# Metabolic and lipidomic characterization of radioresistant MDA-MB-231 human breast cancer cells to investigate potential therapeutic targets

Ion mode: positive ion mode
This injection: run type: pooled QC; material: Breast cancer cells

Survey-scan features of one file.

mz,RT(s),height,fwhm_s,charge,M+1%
800.6,21,5.4e4,8,-,-
1009.2,21,4.5e4,4,-,-
804.2,21,5.1e4,2,-,-
789.1,21,3.8e4,8,-,-
1009.4,21,3.6e4,3,-,-
818.6,21,5.5e4,3,-,-
788.7,21,5.1e4,10,-,-
1011.3,21,1.3e5,10,-,-
786.9,21,1.1e5,19,1,69
761.5,21,5.4e4,4,-,-
802.0,21,4.7e4,8,-,-
819.7,21,3.8e4,5,-,-
800.3,22,4.3e4,7,-,-
786.1,22,5.4e4,2,-,-
1010.5,23,5.1e4,3,-,-
760.7,23,7.1e4,1,-,-
819.2,23,4.5e4,1,-,-
803.9,23,4.9e4,2,-,-
563.2,23,3.5e4,3,-,-
761.8,24,3.6e4,1,-,-
789.2,24,4.0e4,6,-,-
803.1,24,8.3e4,9,-,-
800.8,24,5.7e4,4,-,-
787.6,24,8.8e4,10,-,-
786.0,24,5.3e4,5,-,-
761.4,24,4.9e4,6,-,-
802.7,24,8.8e4,27,-,-
732.5,24,5.4e4,9,-,-
802.0,24,5.3e4,12,-,-
1011.2,24,1.2e5,9,1,71
760.5,24,9.5e4,2,-,-
563.1,24,4.0e4,4,1,33
788.2,25,6.9e4,5,-,-
1013.3,25,4.5e4,4,-,-
801.0,25,5.7e4,1,-,-
732.7,25,3.6e4,1,-,-
802.4,26,5.2e4,1,-,-
1010.3,26,4.0e4,5,-,-
802.3,26,5.3e4,2,-,-
732.7,26,4.6e4,1,1,47
507.6,26,4.3e4,2,-,-
760.0,27,4.1e4,2,-,-
784.7,28,3.9e4,10,-,-
720.3,28,3.5e4,9,1,47
787.9,28,7.8e4,9,1,48
801.0,28,6.3e4,14,-,-
819.0,28,5.8e4,6,-,-
761.5,28,4.9e4,6,-,-
1009.3,28,3.7e4,3,-,-
1013.8,28,3.5e4,2,-,-
818.7,28,4.6e4,1,-,-
594.6,28,4.0e4,5,-,-
1011.5,28,1.1e5,1,-,-
803.8,28,4.9e4,7,-,-
1012.3,28,9.5e4,9,-,-
760.5,29,9.4e4,3,-,-
802.3,29,4.9e4,2,-,-
734.5,29,3.5e4,5,-,-
758.6,29,3.5e4,8,-,-
1011.2,29,1.4e5,13,-,-
786.8,29,1.2e5,30,-,-
820.1,29,3.8e4,11,-,-
720.4,29,3.8e4,10,-,-
801.2,29,5.7e4,5,-,-
732.5,30,6.0e4,5,-,-
563.1,30,3.7e4,3,-,-
610.8,31,4.2e4,10,-,-
789.3,31,3.6e4,3,-,-
760.5,31,1.1e5,18,1,47
800.1,31,3.5e4,6,-,-
1009.3,31,3.7e4,4,-,-
787.9,31,7.4e4,19,-,-
818.4,31,4.5e4,7,-,-
818.7,32,4.8e4,3,-,-
1013.1,32,4.8e4,7,-,-
563.2,32,3.8e4,1,-,-
800.8,32,6.1e4,7,-,-
803.6,32,4.4e4,1,-,-
1011.3,33,1.3e5,9,1,69
803.0,33,8.6e4,13,1,57
818.7,33,5.3e4,3,-,-
507.7,33,3.8e4,3,-,-
720.4,33,3.6e4,5,1,66
784.8,33,3.7e4,8,-,-
800.5,33,4.3e4,1,-,-
732.5,33,6.3e4,6,1,50
761.4,33,4.8e4,3,-,-
802.1,34,5.2e4,7,-,-
800.6,34,5.3e4,3,-,-
507.6,34,4.2e4,7,-,-
788.7,35,4.8e4,6,1,36
563.1,35,3.5e4,4,-,-
1013.2,35,6.7e4,9,-,-
758.6,35,3.8e4,9,-,-
803.4,35,6.1e4,1,1,66
1013.5,35,5.1e4,2,-,-
1010.3,35,5.9e4,4,-,-
804.1,35,5.9e4,10,1,45
800.1,35,4.5e4,5,-,-
818.6,35,4.4e4,2,-,-
1009.1,35,3.7e4,5,-,-
761.5,35,5.6e4,11,-,-
506.6,36,1.2e5,8,-,-
760.6,36,9.4e4,4,-,-
801.3,36,6.3e4,10,-,-
1013.1,37,4.8e4,1,-,-
801.8,37,4.7e4,5,-,-
818.9,37,5.8e4,17,-,-
786.8,37,1.1e5,6,-,-
732.5,37,5.4e4,4,-,-
1010.5,37,5.3e4,5,-,-
759.7,37,4.1e4,2,-,-
507.6,37,4.8e4,6,-,-
1010.2,38,3.6e4,1,-,-
800.7,38,5.7e4,4,-,-
786.0,38,4.6e4,1,-,-
1011.8,38,9.2e4,6,-,-
802.1,38,5.7e4,9,-,-
1013.6,38,4.4e4,3,1,30
758.5,38,3.7e4,4,-,-
787.4,39,8.6e4,7,-,-
801.3,39,6.0e4,8,-,-
732.5,39,5.5e4,5,1,59
759.9,39,3.7e4,1,-,-
788.5,39,5.9e4,9,-,-
608.8,39,3.6e4,16,-,-
506.6,40,1.1e5,3,-,-
787.9,40,8.3e4,11,-,-
819.9,40,3.7e4,3,1,68
1010.5,40,4.0e4,1,-,-
761.5,40,5.7e4,1,-,-
803.0,41,8.0e4,9,-,-
758.6,41,3.6e4,8,-,-
804.4,41,4.1e4,2,-,-
819.0,42,6.2e4,14,1,61
800.6,42,6.1e4,4,-,-
1012.3,42,1.2e5,6,1,49
801.0,42,6.0e4,4,-,-
787.1,42,1.0e5,7,-,-
786.1,42,6.5e4,3,-,-
507.7,42,4.4e4,1,-,-
1010.1,42,4.1e4,3,-,-
1009.2,42,3.9e4,5,-,-
787.8,42,1.0e5,9,-,-
802.2,42,5.7e4,2,-,-
804.2,42,4.7e4,7,-,-
732.5,43,5.4e4,7,-,-
1012.4,43,7.8e4,2,1,69
761.4,43,5.9e4,5,1,49
787.8,43,7.6e4,5,1,69
801.0,43,6.6e4,6,-,-
800.5,43,5.4e4,4,-,-
787.0,43,1.1e5,20,1,55
803.2,43,8.8e4,8,1,50
818.4,43,4.6e4,4,-,-
1010.3,43,3.6e4,4,-,-
819.2,43,5.6e4,9,1,49
803.8,43,5.3e4,8,-,-
506.6,44,1.1e5,3,-,-
803.2,44,8.0e4,1,-,-
789.3,44,3.8e4,7,1,65
785.7,44,3.6e4,4,-,-
1011.3,44,1.2e5,8,1,60
610.8,44,3.5e4,6,-,-
1010.6,44,7.6e4,1,-,-
786.1,44,4.7e4,1,-,-
563.1,44,4.5e4,10,-,-
788.8,44,4.1e4,2,-,-
761.9,44,3.6e4,2,1,39
507.7,44,4.2e4,1,-,-
788.4,45,5.9e4,8,-,-
761.5,45,4.8e4,3,-,-
506.6,45,1.0e5,3,-,-
787.5,45,7.1e4,2,-,-
786.2,45,7.5e4,2,-,-
820.1,45,3.6e4,4,-,-
801.3,45,4.9e4,2,-,-
563.2,45,3.5e4,2,-,-
802.7,45,7.2e4,2,-,-
1012.6,46,7.4e4,4,1,56
1010.6,46,6.3e4,2,-,-
507.6,46,5.2e4,7,-,-
507.6,46,4.3e4,1,-,-
610.2,46,3.6e4,6,-,-
1012.0,46,1.2e5,12,-,-
818.9,46,5.1e4,3,-,-
788.1,46,5.0e4,1,-,-
802.1,46,4.1e4,1,-,-
803.4,46,6.8e4,3,1,54
801.1,46,4.9e4,3,-,-
506.6,46,9.8e4,1,-,-
818.6,46,3.9e4,3,-,-
630.8,47,3.6e4,1,-,-
615.1,47,4.4e4,1,1,53
760.6,47,4.0e5,0,1,51
506.7,47,2.8e5,0,1,45
732.6,47,2.2e5,0,1,46
782.6,47,1.6e5,1,1,49
734.6,47,1.6e5,0,1,36
703.6,47,1.3e5,1,1,30
720.5,47,1.3e5,1,1,43
786.6,47,1.2e5,0,1,60
746.6,47,1.1e5,1,1,46
758.6,47,1.0e5,1,1,46
754.6,47,1.0e5,0,1,38
706.6,47,9.9e4,1,1,43
742.6,47,9.4e4,1,-,-
788.5,47,8.8e4,0,1,44
768.5,47,8.2e4,1,1,40
784.5,47,7.7e4,0,1,48
704.6,47,7.6e4,0,1,36
808.5,47,6.4e4,0,1,61
787.4,47,6.2e4,1,-,-
774.5,47,5.4e4,1,-,-
718.6,47,5.2e4,1,-,-
726.5,47,5.0e4,1,-,-
766.6,47,4.9e4,1,-,-
748.5,47,4.8e4,1,-,-
790.5,47,4.8e4,1,1,54
744.6,47,4.7e4,1,-,-
798.6,47,4.1e4,1,-,-
740.7,47,4.0e4,1,-,-
769.5,47,3.9e4,1,-,-
706.0,47,3.7e4,1,-,-
579.7,47,3.6e4,1,1,52
752.5,47,3.5e4,1,1,33
507.2,48,2.1e5,1,1,41
733.1,48,2.0e5,1,-,-
786.9,48,1.1e5,1,1,62
759.1,48,8.5e4,1,1,51
721.0,48,8.0e4,1,1,54
788.8,48,6.9e4,1,1,47
769.0,48,5.8e4,1,-,-
810.5,48,5.6e4,1,1,49
707.1,48,5.3e4,1,-,-
785.0,48,5.0e4,1,-,-
772.7,48,4.4e4,1,-,-
705.2,48,4.4e4,1,-,-
812.5,48,4.2e4,0,-,-
756.6,48,7.0e4,1,1,50
780.5,48,5.0e4,1,-,-
718.4,48,4.6e4,1,-,-
506.6,49,3.8e4,1,-,-
760.7,49,2.2e5,1,1,50
506.8,49,1.9e5,1,1,35
782.7,49,1.4e5,1,1,57
732.5,49,1.1e5,1,1,52
742.6,49,8.9e4,1,1,43
725.6,49,7.9e4,0,1,56
720.6,49,7.8e4,1,1,34
734.5,49,7.8e4,1,1,55
754.5,49,7.5e4,1,1,49
788.6,49,7.3e4,1,1,29
756.5,49,7.2e4,1,-,-
786.6,49,6.7e4,1,1,62
703.5,49,6.2e4,1,1,63
746.6,49,6.1e4,1,1,53
768.7,49,5.8e4,0,-,-
810.6,49,5.1e4,1,1,45
780.7,49,5.0e4,1,1,40
790.5,49,4.4e4,1,-,-
726.4,49,4.4e4,1,1,56
770.5,49,4.2e4,1,1,46
790.8,49,4.2e4,1,-,-
728.6,49,4.0e4,1,1,40
787.4,49,3.7e4,1,-,-
740.7,49,3.7e4,1,-,-
785.6,49,3.6e4,1,-,-
798.5,49,3.5e4,1,1,38
774.4,49,3.5e4,0,-,-
758.7,49,5.9e4,1,-,-
706.7,49,4.6e4,1,1,59
720.8,49,4.0e4,1,1,65
808.6,49,5.7e4,1,1,53
732.8,50,1.1e5,1,-,-
786.8,50,7.6e4,1,1,55
746.8,50,5.9e4,1,-,-
768.7,50,5.7e4,0,-,-
734.8,50,5.7e4,1,-,-
754.8,50,5.5e4,2,1,65
784.7,50,4.8e4,1,-,-
756.7,50,4.2e4,0,-,-
725.8,50,4.0e4,1,-,-
703.7,50,4.0e4,1,-,-
810.9,50,3.6e4,1,-,-
782.6,50,7.8e4,1,-,-
725.5,50,4.6e4,1,-,-
720.3,50,4.2e4,1,-,-
760.8,50,2.2e5,1,1,41
786.8,50,8.1e4,1,-,-
507.9,50,6.0e4,1,-,-
733.8,50,4.9e4,1,-,-
614.6,51,4.2e4,1,-,-
760.8,51,9.3e4,1,-,-
760.5,51,3.6e5,1,1,43
506.6,51,1.9e5,1,1,40
782.6,51,1.9e5,0,1,40
732.6,51,1.9e5,0,1,39
786.5,51,1.1e5,1,1,52
746.5,51,9.1e4,1,1,40
754.6,51,8.5e4,1,1,51
758.6,51,8.4e4,0,-,-
720.4,51,8.0e4,1,1,49
788.4,51,7.7e4,0,1,45
788.7,51,7.6e4,1,1,45
784.5,51,7.5e4,1,-,-
808.4,51,6.5e4,1,1,63
768.5,51,5.9e4,1,-,-
810.5,51,5.9e4,1,1,49
703.7,51,5.5e4,0,-,-
780.5,51,5.4e4,0,-,-
703.4,51,5.3e4,0,-,-
706.5,51,5.3e4,1,-,-
790.5,51,4.8e4,1,-,-
770.6,51,4.7e4,1,-,-
735.5,51,4.3e4,1,-,-
718.4,51,4.2e4,1,-,-
756.5,51,4.1e4,1,-,-
766.5,51,4.1e4,1,1,48
774.6,51,4.1e4,0,-,-
748.6,51,4.0e4,0,1,22
774.3,51,4.0e4,1,-,-
812.6,51,3.9e4,1,-,-
721.2,51,3.7e4,1,-,-
811.4,51,3.5e4,1,-,-
782.6,52,2.9e5,1,-,-
760.6,52,2.7e5,1,1,51
754.7,52,1.6e5,1,1,42
742.6,52,1.5e5,0,1,41
725.7,52,1.4e5,0,1,55
768.6,52,1.2e5,1,1,44
756.6,52,1.1e5,0,1,54
784.6,52,1.1e5,0,1,41
808.6,52,1.1e5,1,1,67
786.6,52,9.5e4,1,1,67
810.6,52,9.3e4,0,-,-
788.6,52,9.0e4,1,1,41
780.6,52,7.7e4,0,1,52
758.6,52,7.3e4,1,-,-
790.3,52,6.6e4,1,1,48
770.5,52,6.3e4,0,1,56
796.6,52,6.3e4,1,1,43
703.6,52,6.2e4,1,1,69
746.6,52,6.2e4,1,-,-
770.8,52,6.2e4,1,1,57
720.5,52,6.1e4,1,-,-
812.5,52,5.8e4,0,1,53
772.6,52,5.6e4,1,-,-
806.5,52,5.1e4,0,-,-
774.6,52,5.0e4,0,-,-
718.6,52,4.9e4,1,1,56
740.6,52,4.9e4,1,1,68
794.6,52,4.5e4,1,1,74
804.6,52,4.3e4,1,-,-
807.6,52,4.3e4,1,-,-
814.5,52,4.2e4,0,1,76
748.5,52,4.2e4,1,-,-
766.7,52,4.1e4,1,1,74
834.5,52,4.1e4,0,1,81
792.6,52,4.0e4,0,1,71
836.5,52,4.0e4,1,1,78
781.5,52,3.9e4,1,-,-
813.5,52,3.7e4,0,-,-
752.5,52,3.7e4,1,-,-
776.5,52,3.6e4,0,-,-
730.7,52,3.6e4,1,1,66
816.6,52,3.5e4,0,1,33
799.6,52,3.5e4,1,1,79
832.5,52,3.5e4,1,1,55
732.5,52,9.2e4,1,-,-
782.4,52,5.6e4,1,-,-
703.3,52,3.6e4,1,-,-
761.4,52,4.3e5,1,1,43
783.3,52,1.5e5,1,1,46
733.5,52,1.5e5,1,1,70
733.8,52,1.4e5,1,1,74
507.7,52,1.3e5,1,-,-
759.5,52,9.8e4,1,-,-
735.6,52,9.7e4,1,1,45
789.2,52,8.4e4,1,-,-
747.6,52,8.1e4,1,-,-
788.2,52,8.1e4,1,-,-
508.6,52,7.8e4,1,-,-
721.6,52,6.8e4,1,1,60
785.2,52,6.5e4,1,-,-
769.4,52,6.1e4,1,1,43
809.2,52,5.8e4,1,-,-
811.3,52,5.6e4,1,-,-
743.5,52,5.5e4,1,-,-
704.7,52,5.5e4,1,-,-
707.5,52,5.1e4,1,1,45
708.3,52,4.6e4,1,-,-
775.4,52,4.3e4,1,1,53
705.4,52,4.3e4,1,-,-
705.9,52,4.3e4,1,-,-
791.1,52,4.1e4,0,-,-
749.6,52,4.1e4,1,-,-
719.6,52,3.6e4,1,-,-
506.6,52,1.3e5,1,-,-
706.4,52,4.5e4,1,-,-
